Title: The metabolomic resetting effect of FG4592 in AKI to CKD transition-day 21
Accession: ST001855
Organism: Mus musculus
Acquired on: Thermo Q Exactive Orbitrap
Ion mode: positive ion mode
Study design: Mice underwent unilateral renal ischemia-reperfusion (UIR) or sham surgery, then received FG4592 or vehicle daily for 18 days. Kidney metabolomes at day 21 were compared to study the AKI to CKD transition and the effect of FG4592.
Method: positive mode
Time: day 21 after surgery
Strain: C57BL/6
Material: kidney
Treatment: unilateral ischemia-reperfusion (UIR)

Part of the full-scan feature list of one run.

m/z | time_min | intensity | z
102.1 | 12.49 | 1.8e6 | -
843.4 | 12.49 | 1.8e6 | -
807.4 | 12.49 | 1.6e6 | -
763.4 | 12.49 | 1.6e6 | 1
159.0 | 12.49 | 9.6e5 | -
200.2 | 12.49 | 9.1e5 | -
128.1 | 12.49 | 7.9e5 | -
131.1 | 12.49 | 6.3e5 | -
526.2 | 12.49 | 5.7e5 | 1
345.2 | 12.49 | 4.6e5 | -
133.1 | 12.49 | 4.1e5 | -
129.1 | 12.49 | 3.6e5 | -
392.3 | 12.49 | 2.8e5 | -
100.5 | 12.49 | 2.8e5 | -
169.1 | 12.49 | 2.5e5 | -
332.3 | 12.52 | 3.8e6 | 1
144.1 | 12.52 | 9.8e5 | -
98.5 | 12.52 | 9.2e5 | -
127.0 | 12.52 | 9.0e5 | -
90.5 | 12.52 | 8.4e5 | -
127.1 | 12.52 | 6.4e5 | -
223.1 | 12.52 | 6.0e5 | -
388.3 | 12.52 | 3.3e5 | -
244.2 | 12.52 | 3.2e5 | -
282.3 | 12.52 | 2.9e5 | -
313.2 | 12.54 | 3.7e6 | 1
205.1 | 12.54 | 1.9e6 | 1
524.4 | 12.54 | 1.6e6 | -
277.2 | 12.54 | 5.0e5 | -
335.2 | 12.54 | 4.8e5 | -
258.2 | 12.54 | 3.9e5 | -
89.5 | 12.54 | 3.9e5 | -
200.1 | 12.54 | 3.6e5 | -
570.3 | 12.54 | 3.4e5 | 1
299.2 | 12.54 | 2.2e5 | -
155.0 | 12.56 | 2.8e6 | -
575.5 | 12.56 | 8.1e5 | -
110.5 | 12.56 | 6.0e5 | -
146.1 | 12.56 | 4.7e5 | -
112.5 | 12.56 | 4.5e5 | -
260.2 | 12.56 | 4.5e5 | -
140.1 | 12.56 | 3.8e5 | -
98.1 | 12.56 | 3.3e5 | -
185.1 | 12.56 | 3.2e5 | -
139.0 | 12.56 | 2.6e5 | -
112.0 | 12.56 | 2.6e5 | -
119.1 | 12.56 | 2.5e5 | -
130.2 | 12.56 | 2.4e5 | -
169.1 | 12.56 | 2.1e5 | -
814.7 | 12.56 | 2.1e5 | -
163.1 | 12.59 | 3.9e6 | -
583.6 | 12.59 | 3.0e6 | 1
288.3 | 12.59 | 3.0e6 | -
310.3 | 12.59 | 1.5e6 | 1
193.2 | 12.59 | 1.3e6 | -
288.3 | 12.59 | 1.2e6 | -
158.2 | 12.59 | 9.8e5 | -
582.6 | 12.59 | 8.8e5 | -
128.1 | 12.59 | 8.0e5 | -
526.3 | 12.59 | 7.4e5 | 1
151.1 | 12.59 | 6.6e5 | -
291.3 | 12.59 | 6.1e5 | -
132.0 | 12.59 | 6.0e5 | -
288.3 | 12.59 | 5.9e5 | -
141.1 | 12.59 | 5.6e5 | -
270.2 | 12.59 | 4.5e5 | -
111.1 | 12.59 | 3.2e5 | -
180.1 | 12.59 | 2.5e5 | -
226.2 | 12.59 | 2.3e5 | -
339.2 | 12.62 | 3.9e6 | 1
116.1 | 12.62 | 3.2e6 | -
286.3 | 12.62 | 2.4e6 | -
137.0 | 12.62 | 1.8e6 | -
90.1 | 12.62 | 1.4e6 | 1
215.2 | 12.62 | 1.3e6 | -
258.3 | 12.62 | 1.2e6 | -
175.1 | 12.62 | 1.0e6 | -
229.2 | 12.62 | 6.6e5 | -
130.1 | 12.62 | 5.7e5 | -
283.1 | 12.62 | 5.2e5 | -
92.7 | 12.62 | 4.9e5 | -
138.1 | 12.62 | 3.6e5 | -
183.1 | 12.62 | 2.8e5 | -
173.1 | 12.62 | 2.7e5 | -
130.5 | 12.62 | 2.6e5 | -
281.2 | 12.62 | 2.5e5 | -
268.3 | 12.62 | 2.2e5 | -
195.1 | 12.62 | 2.0e5 | -
574.3 | 12.62 | 2.0e5 | -
211.2 | 12.64 | 1.3e6 | 1
546.3 | 12.64 | 1.1e6 | 1
354.3 | 12.64 | 1.1e6 | -
128.1 | 12.64 | 3.9e5 | -
187.1 | 12.64 | 3.1e5 | -
186.1 | 12.64 | 2.6e5 | -
167.1 | 12.64 | 2.1e5 | -
156.1 | 12.66 | 1.6e6 | -
339.2 | 12.66 | 1.6e6 | -
192.1 | 12.66 | 1.3e6 | -
183.0 | 12.66 | 7.6e5 | -
338.3 | 12.66 | 7.3e5 | -
140.1 | 12.66 | 4.7e5 | -
273.3 | 12.66 | 4.4e5 | -
547.3 | 12.66 | 3.9e5 | -
166.1 | 12.66 | 3.8e5 | -
427.3 | 12.66 | 3.4e5 | -
119.1 | 12.66 | 3.3e5 | -
337.2 | 12.66 | 2.7e5 | -
266.2 | 12.66 | 2.5e5 | -
133.1 | 12.66 | 2.0e5 | -
441.3 | 12.69 | 9.5e5 | -
583.3 | 12.69 | 8.6e5 | -
376.3 | 12.69 | 8.1e5 | -
275.3 | 12.69 | 5.4e5 | -
356.3 | 12.69 | 5.3e5 | -
194.1 | 12.69 | 4.1e5 | -
278.2 | 12.69 | 3.8e5 | -
814.7 | 12.69 | 3.4e5 | -
174.1 | 12.69 | 3.1e5 | -
405.3 | 12.69 | 2.9e5 | -
152.1 | 12.69 | 2.4e5 | -
125.1 | 12.69 | 2.3e5 | -
263.2 | 12.69 | 2.2e5 | -
100.1 | 12.69 | 2.2e5 | -
99.1 | 12.69 | 2.0e5 | -
423.3 | 12.72 | 2.3e6 | 1
827.4 | 12.72 | 1.9e6 | 1
681.3 | 12.72 | 1.8e6 | 1
451.3 | 12.72 | 1.1e6 | -
281.3 | 12.72 | 1.1e6 | -
469.3 | 12.72 | 1.1e6 | -
747.4 | 12.72 | 1.0e6 | -
302.3 | 12.72 | 7.6e5 | -
144.1 | 12.72 | 5.8e5 | -
195.1 | 12.72 | 4.7e5 | -
133.1 | 12.72 | 2.1e5 | -
258.3 | 12.74 | 2.1e6 | 1
171.1 | 12.74 | 1.9e6 | -
114.1 | 12.74 | 1.1e6 | -
575.5 | 12.74 | 8.8e5 | -
181.1 | 12.74 | 8.6e5 | -
297.2 | 12.74 | 6.7e5 | -
140.1 | 12.74 | 5.9e5 | -
143.0 | 12.74 | 3.7e5 | -
378.3 | 12.74 | 2.5e5 | -
135.1 | 12.77 | 1.3e6 | 1
272.3 | 12.77 | 8.3e5 | -
317.2 | 12.77 | 3.4e5 | -
180.1 | 12.77 | 2.7e5 | -
135.1 | 12.79 | 1.9e6 | 1
298.3 | 12.79 | 1.9e6 | 1
137.0 | 12.79 | 1.7e6 | -
464.3 | 12.79 | 1.4e6 | 1
330.3 | 12.79 | 1.2e6 | 1
90.5 | 12.79 | 1.1e6 | -
123.1 | 12.79 | 8.1e5 | -
306.2 | 12.79 | 8.1e5 | 1
330.3 | 12.79 | 7.4e5 | -
114.1 | 12.79 | 7.0e5 | -
107.1 | 12.79 | 5.0e5 | -
272.2 | 12.79 | 4.6e5 | -
293.2 | 12.79 | 4.5e5 | -
114.1 | 12.79 | 3.9e5 | -
92.7 | 12.79 | 3.4e5 | -
533.3 | 12.79 | 2.6e5 | -
178.1 | 12.79 | 2.1e5 | -
526.4 | 12.79 | 2.0e5 | -
181.0 | 12.82 | 2.2e6 | -
156.1 | 12.82 | 1.6e6 | 1
296.1 | 12.82 | 8.9e5 | -
326.2 | 12.82 | 8.4e5 | -
183.0 | 12.82 | 7.7e5 | -
534.3 | 12.82 | 6.6e5 | -
223.1 | 12.82 | 6.3e5 | -
226.1 | 12.82 | 5.7e5 | -
214.3 | 12.82 | 5.6e5 | -
370.3 | 12.82 | 4.5e5 | -
544.3 | 12.82 | 3.8e5 | -
524.8 | 12.82 | 3.0e5 | -
106.0 | 12.82 | 2.9e5 | -
358.3 | 12.82 | 2.7e5 | -
522.4 | 12.84 | 2.9e6 | 1
310.3 | 12.84 | 1.8e6 | -
317.7 | 12.84 | 1.0e6 | -
318.7 | 12.84 | 5.6e5 | -
146.1 | 12.84 | 4.6e5 | -
297.1 | 12.84 | 4.3e5 | -
991.7 | 12.84 | 4.3e5 | 1
440.3 | 12.84 | 4.0e5 | -
121.0 | 12.84 | 3.6e5 | -
506.4 | 12.84 | 3.2e5 | -
143.1 | 12.84 | 2.8e5 | -
206.1 | 12.84 | 2.6e5 | -
784.6 | 12.84 | 2.4e5 | -
116.1 | 12.87 | 2.9e6 | -
102.1 | 12.87 | 2.1e6 | -
270.3 | 12.87 | 7.3e5 | -
127.1 | 12.87 | 6.1e5 | -
478.2 | 12.87 | 6.1e5 | -
496.4 | 12.87 | 4.7e5 | -
286.3 | 12.89 | 3.8e6 | -
155.0 | 12.89 | 2.6e6 | -
199.2 | 12.89 | 7.0e5 | -
346.3 | 12.89 | 6.2e5 | -
324.3 | 12.89 | 5.1e5 | -
313.3 | 12.89 | 4.6e5 | -
296.6 | 12.89 | 2.5e5 | -
598.3 | 12.89 | 2.4e5 | -
167.0 | 12.89 | 2.3e5 | -
398.3 | 12.89 | 2.2e5 | -
158.1 | 12.92 | 4.0e6 | -
225.2 | 12.92 | 3.1e6 | -
575.5 | 12.92 | 9.8e5 | -
255.2 | 12.92 | 8.5e5 | -
132.0 | 12.92 | 6.1e5 | -
478.4 | 12.92 | 5.3e5 | -
601.3 | 12.92 | 5.1e5 | -
434.4 | 12.94 | 3.6e6 | -
113.0 | 12.94 | 2.1e6 | -
456.4 | 12.94 | 1.5e6 | -
120.1 | 12.94 | 1.2e6 | -
228.2 | 12.94 | 1.0e6 | -
259.3 | 12.94 | 9.6e5 | -
84.1 | 12.94 | 8.6e5 | -
262.3 | 12.94 | 6.7e5 | -
110.5 | 12.94 | 4.6e5 | -
468.3 | 12.94 | 2.9e5 | -
179.1 | 12.94 | 2.8e5 | -
572.4 | 12.94 | 2.7e5 | -
116.1 | 12.96 | 2.8e6 | -
181.0 | 12.96 | 2.5e6 | -
401.4 | 12.96 | 1.7e6 | 1
336.3 | 12.96 | 1.2e6 | -
336.6 | 12.96 | 8.2e5 | -
112.5 | 12.96 | 5.4e5 | -
341.3 | 12.96 | 3.3e5 | -
518.3 | 12.99 | 2.5e6 | -
318.3 | 12.99 | 2.3e6 | 1
302.3 | 12.99 | 1.8e6 | -
166.1 | 12.99 | 1.7e6 | 1
171.1 | 12.99 | 1.5e6 | 1
575.5 | 12.99 | 1.1e6 | -
351.2 | 12.99 | 8.5e5 | 1
123.1 | 12.99 | 8.3e5 | -
583.3 | 12.99 | 5.1e5 | 1
116.0 | 12.99 | 4.8e5 | -
219.1 | 12.99 | 3.4e5 | -
224.1 | 12.99 | 2.9e5 | -
132.1 | 13.01 | 2.4e6 | -
156.1 | 13.01 | 1.9e6 | 1
282.3 | 13.01 | 8.5e5 | -
141.1 | 13.01 | 5.5e5 | -
138.1 | 13.01 | 3.7e5 | -
90.1 | 13.01 | 3.1e5 | -
156.0 | 13.01 | 2.7e5 | -
454.3 | 13.01 | 2.2e5 | -
387.2 | 13.04 | 3.5e6 | -
132.5 | 13.04 | 2.4e6 | -
137.0 | 13.04 | 1.6e6 | 1
522.4 | 13.04 | 9.0e5 | -
150.1 | 13.04 | 6.8e5 | -
132.0 | 13.04 | 5.9e5 | -
131.1 | 13.04 | 5.3e5 | -
174.1 | 13.04 | 2.8e5 | -
121.1 | 13.04 | 2.7e5 | -
125.1 | 13.04 | 2.4e5 | -
360.3 | 13.06 | 2.3e6 | -
478.2 | 13.06 | 1.6e6 | 1
123.1 | 13.06 | 7.1e5 | -
128.1 | 13.06 | 6.9e5 | -
262.3 | 13.06 | 6.5e5 | -
344.3 | 13.06 | 4.4e5 | -
89.5 | 13.06 | 4.2e5 | -
330.3 | 13.06 | 3.3e5 | -
135.1 | 13.06 | 2.8e5 | -
186.1 | 13.06 | 2.5e5 | -
156.1 | 13.09 | 2.6e6 | 1
155.0 | 13.09 | 2.4e6 | 1
120.0 | 13.09 | 1.4e6 | -
90.5 | 13.09 | 1.2e6 | -
391.3 | 13.09 | 8.5e5 | -
112.5 | 13.09 | 6.5e5 | -
527.3 | 13.09 | 6.2e5 | -
109.5 | 13.09 | 5.9e5 | -
316.3 | 13.09 | 5.7e5 | -
126.1 | 13.09 | 4.2e5 | -
237.2 | 13.09 | 2.7e5 | -
312.3 | 13.09 | 2.5e5 | -
526.3 | 13.11 | 2.2e6 | 1
166.1 | 13.11 | 1.7e6 | -
416.3 | 13.11 | 1.7e6 | -
417.3 | 13.11 | 1.5e6 | -
159.0 | 13.11 | 1.4e6 | -
526.3 | 13.11 | 1.2e6 | 1
120.1 | 13.11 | 1.1e6 | -
332.3 | 13.11 | 1.1e6 | -
150.1 | 13.11 | 6.1e5 | -
570.3 | 13.11 | 6.0e5 | 1
277.2 | 13.11 | 5.3e5 | -
107.1 | 13.11 | 4.6e5 | -
393.1 | 13.11 | 4.2e5 | -
555.3 | 13.11 | 4.2e5 | 1
787.7 | 13.11 | 3.7e5 | -
324.3 | 13.11 | 2.5e5 | -
130.2 | 13.11 | 2.3e5 | -
335.2 | 13.11 | 2.3e5 | -
313.2 | 13.14 | 3.2e6 | 1
156.1 | 13.14 | 2.6e6 | 1
171.1 | 13.14 | 1.7e6 | -
113.0 | 13.14 | 1.1e6 | -
372.3 | 13.14 | 8.5e5 | -
313.3 | 13.14 | 5.5e5 | -
111.1 | 13.14 | 4.5e5 | -
125.5 | 13.14 | 4.0e5 | -
573.3 | 13.14 | 3.6e5 | 1
857.5 | 13.14 | 2.5e5 | -
118.0 | 13.14 | 2.3e5 | -
117.1 | 13.14 | 2.1e5 | -
331.3 | 13.16 | 1.7e6 | -
314.3 | 13.16 | 1.4e6 | -
639.6 | 13.16 | 1.2e6 | 1
350.3 | 13.16 | 1.1e6 | -
338.3 | 13.16 | 8.2e5 | -
92.7 | 13.16 | 6.1e5 | -
98.1 | 13.16 | 2.5e5 | -
520.3 | 13.16 | 2.2e5 | -
362.8 | 13.19 | 3.6e6 | -
332.3 | 13.19 | 2.7e6 | 1
446.3 | 13.19 | 2.3e6 | -
145.0 | 13.19 | 1.9e6 | -
242.3 | 13.19 | 1.7e6 | -
137.0 | 13.19 | 1.7e6 | -
286.3 | 13.19 | 6.5e5 | -
524.3 | 13.19 | 5.5e5 | -
110.5 | 13.19 | 4.2e5 | -
509.3 | 13.19 | 3.3e5 | -
815.7 | 13.19 | 2.0e5 | -
302.3 | 13.22 | 3.0e6 | -
226.1 | 13.22 | 2.7e6 | -
132.1 | 13.22 | 2.5e6 | 1
102.1 | 13.22 | 2.0e6 | -
575.5 | 13.22 | 1.4e6 | -
90.5 | 13.22 | 1.2e6 | -
183.0 | 13.22 | 1.1e6 | 1
196.0 | 13.22 | 1.1e6 | 1
130.5 | 13.22 | 1.0e6 | -
723.6 | 13.22 | 1.0e6 | 1
193.0 | 13.22 | 5.3e5 | -
107.1 | 13.22 | 3.6e5 | -
354.9 | 13.22 | 3.1e5 | -
186.1 | 13.22 | 2.9e5 | -
154.1 | 13.22 | 2.9e5 | -
125.1 | 13.22 | 2.7e5 | -
154.0 | 13.22 | 2.6e5 | -
407.2 | 13.22 | 2.4e5 | -
386.7 | 13.22 | 2.4e5 | -
237.2 | 13.22 | 2.3e5 | -
540.4 | 13.22 | 2.3e5 | -
136.1 | 13.22 | 2.3e5 | -
152.1 | 13.22 | 2.2e5 | -
422.3 | 13.22 | 2.1e5 | -
157.0 | 13.24 | 4.2e6 | 1
116.1 | 13.24 | 3.2e6 | -
415.2 | 13.24 | 2.4e6 | -
155.0 | 13.24 | 2.3e6 | -
460.3 | 13.24 | 2.3e6 | -
502.3 | 13.24 | 2.1e6 | 1
166.0 | 13.24 | 1.9e6 | 1
546.3 | 13.24 | 1.6e6 | 1
256.3 | 13.24 | 1.2e6 | -
274.3 | 13.24 | 1.2e6 | -
114.1 | 13.24 | 1.0e6 | -
198.0 | 13.24 | 9.9e5 | -
228.2 | 13.24 | 4.7e5 | -
344.3 | 13.24 | 4.4e5 | -
119.1 | 13.24 | 3.7e5 | -
114.0 | 13.24 | 3.7e5 | -
182.0 | 13.24 | 3.0e5 | -
135.1 | 13.24 | 2.6e5 | -
254.2 | 13.24 | 2.6e5 | -
142.0 | 13.27 | 2.3e6 | -
437.2 | 13.27 | 2.2e6 | -
159.0 | 13.27 | 1.5e6 | -
183.0 | 13.27 | 1.4e6 | -
442.4 | 13.27 | 1.0e6 | 1
296.3 | 13.27 | 8.2e5 | 1
336.3 | 13.27 | 7.2e5 | -
323.2 | 13.27 | 5.2e5 | -
140.1 | 13.27 | 4.4e5 | -
110.5 | 13.27 | 3.9e5 | -
289.3 | 13.27 | 3.4e5 | -
185.0 | 13.29 | 1.8e6 | -
341.2 | 13.29 | 1.8e6 | -
286.3 | 13.29 | 1.7e6 | 1
398.3 | 13.29 | 1.0e6 | -
132.0 | 13.29 | 9.5e5 | -
226.0 | 13.29 | 8.7e5 | -
358.3 | 13.29 | 7.4e5 | -
576.5 | 13.29 | 6.3e5 | -
420.2 | 13.29 | 4.7e5 | -
